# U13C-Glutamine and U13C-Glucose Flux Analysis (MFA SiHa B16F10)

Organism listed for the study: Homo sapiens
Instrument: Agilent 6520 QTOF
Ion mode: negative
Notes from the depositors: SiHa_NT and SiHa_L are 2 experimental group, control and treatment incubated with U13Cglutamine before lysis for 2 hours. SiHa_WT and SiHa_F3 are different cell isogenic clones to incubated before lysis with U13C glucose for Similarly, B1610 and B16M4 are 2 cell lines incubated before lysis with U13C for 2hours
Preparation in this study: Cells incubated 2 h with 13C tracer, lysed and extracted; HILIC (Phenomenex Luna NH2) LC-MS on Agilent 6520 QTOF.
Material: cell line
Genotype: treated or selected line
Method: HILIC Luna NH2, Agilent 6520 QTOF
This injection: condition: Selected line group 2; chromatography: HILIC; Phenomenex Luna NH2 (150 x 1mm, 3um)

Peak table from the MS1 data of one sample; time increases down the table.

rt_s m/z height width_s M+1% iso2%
618 334.137 9.5e2 8 - -
619 227.199 1.2e3 7 - -
619 287.645 1.0e3 12 - -
619 164.038 9.9e2 23 - -
619 272.009 9.3e2 9 - -
620 156.006 2.0e3 17 - -
621 129.040 2.3e3 13 - -
621 309.112 1.8e3 20 - -
622 347.090 1.0e3 15 - -
622 340.106 9.4e2 9 - -
623 130.041 2.8e3 16 - -
623 405.155 2.3e3 14 - -
623 156.004 1.8e3 11 - -
623 289.066 1.3e3 6 - -
623 248.045 9.5e2 6 - -
624 391.287 3.0e3 143 - -
625 216.075 1.2e3 5 - -
625 192.018 1.1e3 11 - -
625 389.124 9.7e2 8 - -
625 391.113 9.6e2 8 - -
626 177.043 1.6e3 17 - -
626 254.961 1.1e3 15 - -
627 331.109 2.1e3 13 - -
627 227.201 1.6e3 53 - -
627 304.060 1.3e3 7 - -
627 261.058 1.1e3 18 - -
628 287.142 3.0e3 19 - -
628 235.180 1.2e3 80 - -
629 217.061 2.7e3 12 - -
629 292.891 1.0e3 14 - -
630 211.078 1.2e3 10 - -
631 331.113 1.7e3 24 - -
632 174.063 1.2e3 5 - -
633 249.034 3.0e3 57 - -
633 137.035 1.6e3 31 - -
633 140.013 1.5e3 26 - -
633 192.023 1.3e3 27 - -
633 130.044 1.0e3 4 - -
634 345.091 2.2e3 40 - -
634 188.032 1.9e3 20 - -
634 215.050 1.7e3 24 - -
634 391.107 1.0e3 17 - -
635 274.052 1.9e3 46 - -
635 116.035 1.8e3 23 - -
635 289.061 1.2e3 10 - -
635 997.013 9.7e2 64 - -
636 217.059 2.4e3 21 - -
636 195.043 2.2e3 28 - -
636 212.019 1.2e3 13 - -
637 74.025 2.1e3 21 - -
637 347.095 9.3e2 30 - -
638 192.067 1.6e3 49 - -
638 304.060 1.5e3 14 - -
639 842.589 1.1e3 71 62 -
641 272.114 1.9e3 19 - -
641 288.067 1.2e3 51 - -
641 336.898 1.0e3 30 - -
642 275.106 1.5e3 56 - -
642 326.028 1.1e3 16 - -
642 174.065 1.1e3 9 - -
643 255.232 2.6e3 73 26 -
643 210.927 1.9e3 34 - -
643 392.288 1.0e3 56 - -
643 816.577 9.9e2 66 - -
644 289.067 9.7e2 11 - -
645 329.094 9.8e2 35 - -
646 280.133 2.1e3 17 - -
646 272.118 1.8e3 10 - -
646 233.045 1.6e3 14 - -
646 253.019 1.0e3 66 - -
647 327.024 1.1e3 19 - -
647 211.073 1.1e3 16 - -
647 389.116 1.0e3 12 - -
648 286.911 1.9e3 23 - -
648 288.908 1.0e3 27 - -
649 325.025 2.1e3 21 - -
650 280.135 1.1e3 7 - -
650 292.892 1.1e3 28 - -
650 248.044 9.4e2 13 - -
651 208.070 1.6e3 39 - -
651 155.946 1.5e3 41 - -
652 388.133 1.1e3 17 - -
653 216.020 2.8e3 20 - -
653 173.956 2.1e3 7 - -
654 211.000 1.1e3 10 - -
655 174.955 1.9e3 56 - -
657 177.042 1.6e3 32 - -
657 331.267 1.5e3 56 - -
657 211.075 1.2e3 10 - -
658 289.067 1.2e3 8 - -
658 192.070 1.1e3 27 - -
659 208.070 1.3e3 31 - -
660 253.022 1.1e3 16 - -
661 274.125 1.8e3 25 - -
661 98.952 1.4e3 21 - -
661 274.055 1.4e3 9 - -
661 152.938 1.2e3 35 - -
662 122.967 2.1e3 23 - -
662 138.943 1.3e3 22 - -
663 194.939 3.0e3 38 - -
